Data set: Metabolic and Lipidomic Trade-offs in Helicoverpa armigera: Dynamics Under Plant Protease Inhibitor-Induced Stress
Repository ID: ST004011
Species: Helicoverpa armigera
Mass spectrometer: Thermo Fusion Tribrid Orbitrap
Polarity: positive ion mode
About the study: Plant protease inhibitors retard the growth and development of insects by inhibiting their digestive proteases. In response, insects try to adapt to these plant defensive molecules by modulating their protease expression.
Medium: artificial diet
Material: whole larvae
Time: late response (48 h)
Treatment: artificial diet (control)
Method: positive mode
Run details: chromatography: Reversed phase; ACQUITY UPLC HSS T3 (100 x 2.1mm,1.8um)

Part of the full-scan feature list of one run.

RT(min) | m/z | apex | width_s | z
12.74 | 823.6315 | 6.4e5 | 14 | 1
12.74 | 616.5651 | 4.9e5 | 14 | 1
12.74 | 631.5281 | 2.9e5 | 16 | 1
12.74 | 787.1007 | 1.4e5 | 14 | -
12.74 | 397.3833 | 8.5e4 | 21 | -
12.77 | 788.5501 | 4.3e5 | 22 | -
12.77 | 810.0920 | 3.3e5 | 16 | -
12.77 | 1121.8714 | 3.2e5 | 9 | -
12.77 | 658.5752 | 2.7e5 | 12 | -
12.77 | 788.7087 | 2.3e5 | 14 | -
12.77 | 801.1147 | 1.5e5 | 14 | -
12.77 | 533.8428 | 9.8e4 | 14 | -
12.80 | 832.6548 | 9.1e5 | 16 | 1
12.80 | 799.6088 | 8.9e5 | 14 | 2
12.80 | 826.5740 | 6.3e5 | 14 | 1
12.80 | 788.6851 | 4.4e5 | 16 | -
12.80 | 868.5592 | 3.5e5 | 11 | 1
12.80 | 633.5079 | 3.4e5 | 16 | 1
12.80 | 354.4097 | 3.3e5 | 38 | -
12.80 | 740.6403 | 2.8e5 | 11 | -
12.80 | 799.1008 | 2.7e5 | 16 | -
12.80 | 766.6564 | 2.7e5 | 16 | 1
12.80 | 657.5436 | 1.5e5 | 11 | -
12.80 | 918.7403 | 1.5e5 | 11 | -
12.83 | 762.6471 | 8.4e5 | 9 | -
12.83 | 794.6051 | 6.9e5 | 16 | 1
12.83 | 652.5885 | 6.1e5 | 16 | -
12.83 | 659.5239 | 5.2e5 | 13 | 1
12.83 | 946.5751 | 3.6e5 | 13 | 1
12.83 | 796.1099 | 3.4e5 | 16 | -
12.83 | 823.6053 | 2.9e5 | 21 | 2
12.83 | 577.3679 | 1.6e5 | 39 | -
12.83 | 773.6450 | 1.3e5 | 14 | -
12.83 | 496.4213 | 9.4e4 | 18 | -
12.83 | 599.3812 | 9.0e4 | 13 | -
12.86 | 568.5305 | 6.0e5 | 20 | 1
12.86 | 668.6563 | 5.5e5 | 15 | 1
12.86 | 599.5017 | 4.0e5 | 18 | -
12.86 | 701.5485 | 3.4e5 | 9 | -
12.86 | 849.6093 | 3.4e5 | 11 | -
